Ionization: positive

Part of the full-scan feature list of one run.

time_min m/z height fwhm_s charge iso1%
2.87 100.516 6.1e0 4 - -
2.87 130.972 4.9e1 14 - -
2.87 114.974 1.7e1 10 - -
2.87 110.020 9.1e0 4 - -
2.87 112.018 8.6e0 8 - -
2.87 117.940 8.1e0 5 - -
2.87 116.980 7.1e0 3 - -
2.89 158.008 3.3e1 3 - -
2.89 102.017 1.8e1 6 - -
2.89 171.983 6.1e0 3 - -
2.90 208.935 6.1e0 5 - -
2.91 363.145 2.6e1 4 - -
2.92 142.971 8.1e0 6 - -
2.93 328.180 1.2e1 3 - -
2.94 158.004 4.3e1 25 - -
2.94 335.100 1.5e1 4 - -
2.97 115.972 1.1e1 8 - -
2.98 111.022 2.3e1 7 - -
2.98 100.515 1.0e1 7 - -
2.99 102.019 1.6e1 8 - -
2.99 169.978 1.2e1 6 - -
2.99 182.962 9.1e0 5 - -
3.01 110.018 1.1e1 5 - -
3.01 142.965 6.1e0 3 - -
3.04 154.970 1.0e1 8 - -
3.04 156.964 9.1e0 4 - -
3.04 143.040 9.1e0 4 - -
3.04 111.993 1.0e1 8 - -
3.05 171.991 6.1e0 7 - -
3.05 202.949 6.1e0 4 - -
3.06 501.089 5.4e1 4 - -
3.08 141.960 3.6e1 5 - -
3.08 112.962 8.4e0 6 - -
3.09 128.952 3.3e1 5 - -
3.09 114.976 1.4e1 5 - -
3.09 143.035 7.1e0 3 - -
3.10 235.140 5.6e1 3 - -
3.10 186.956 3.0e1 9 - -
3.13 130.971 4.8e1 10 - -
3.13 229.152 2.7e1 4 - -
3.14 102.019 1.2e1 2 - -
3.15 111.022 2.7e1 3 - -
3.15 110.024 1.2e1 4 - -
3.15 112.966 1.1e1 3 - -
3.15 116.983 8.1e0 4 - -
3.15 143.044 6.9e0 6 - -
3.17 111.985 1.4e1 5 - -
3.18 288.177 6.1e0 4 - -
3.21 145.934 1.8e1 3 - -
3.22 159.970 1.4e1 5 - -
3.22 115.971 1.4e1 3 - -
3.23 100.514 7.6e0 6 - -
3.24 116.984 6.1e0 4 - -
3.26 186.956 2.9e1 13 - -
3.26 111.025 2.2e1 6 - -
3.26 182.991 8.1e0 4 - -
3.27 128.958 5.3e1 13 - -
3.28 169.980 1.0e1 3 - -
3.28 156.969 9.1e0 3 - -
3.29 112.018 6.6e0 3 - -
3.30 102.017 1.7e1 8 - -
3.31 111.021 2.2e1 3 - -
3.35 159.968 1.4e1 8 - -
3.35 114.976 1.3e1 19 - -
3.35 112.964 1.2e1 7 - -
3.37 141.963 4.4e1 24 - -
3.37 115.966 1.3e1 9 - -
3.37 141.965 3.6e1 5 - -
3.37 110.021 1.0e1 13 - -
3.38 100.517 6.1e0 3 - -
3.42 115.971 1.0e1 3 - -
3.42 111.025 2.5e1 8 - -
3.44 147.048 1.9e1 5 - -
3.44 112.017 1.2e1 6 - -
3.48 158.005 3.8e1 13 - -
3.48 117.938 1.1e1 6 - -
3.48 100.514 8.1e0 4 - -
3.49 186.959 2.7e1 7 - -
3.49 140.955 7.0e0 2 - -
3.53 114.977 1.1e1 5 - -
3.55 130.011 1.7e1 3 - -
3.55 110.023 9.1e0 3 - -
3.56 279.132 2.1e1 3 - -
3.57 438.164 3.1e1 7 - -
3.57 179.989 6.1e0 3 - -
3.58 436.155 3.6e1 4 - -
3.59 169.978 1.3e1 6 - -
3.59 156.968 7.1e0 4 - -
3.59 186.959 2.3e1 3 - -
3.59 171.145 6.1e0 3 - -
3.60 580.099 4.3e1 5 - -
3.60 115.972 1.1e1 5 - -
3.61 318.026 1.2e1 2 - -
3.61 338.529 1.1e1 3 - -
3.61 100.513 8.8e0 4 - -
3.61 597.079 8.2e0 4 - -
3.63 102.021 1.4e1 4 - -
3.64 111.988 1.1e1 6 - -
3.64 143.961 1.1e1 7 - -
3.65 177.052 4.9e1 4 - -
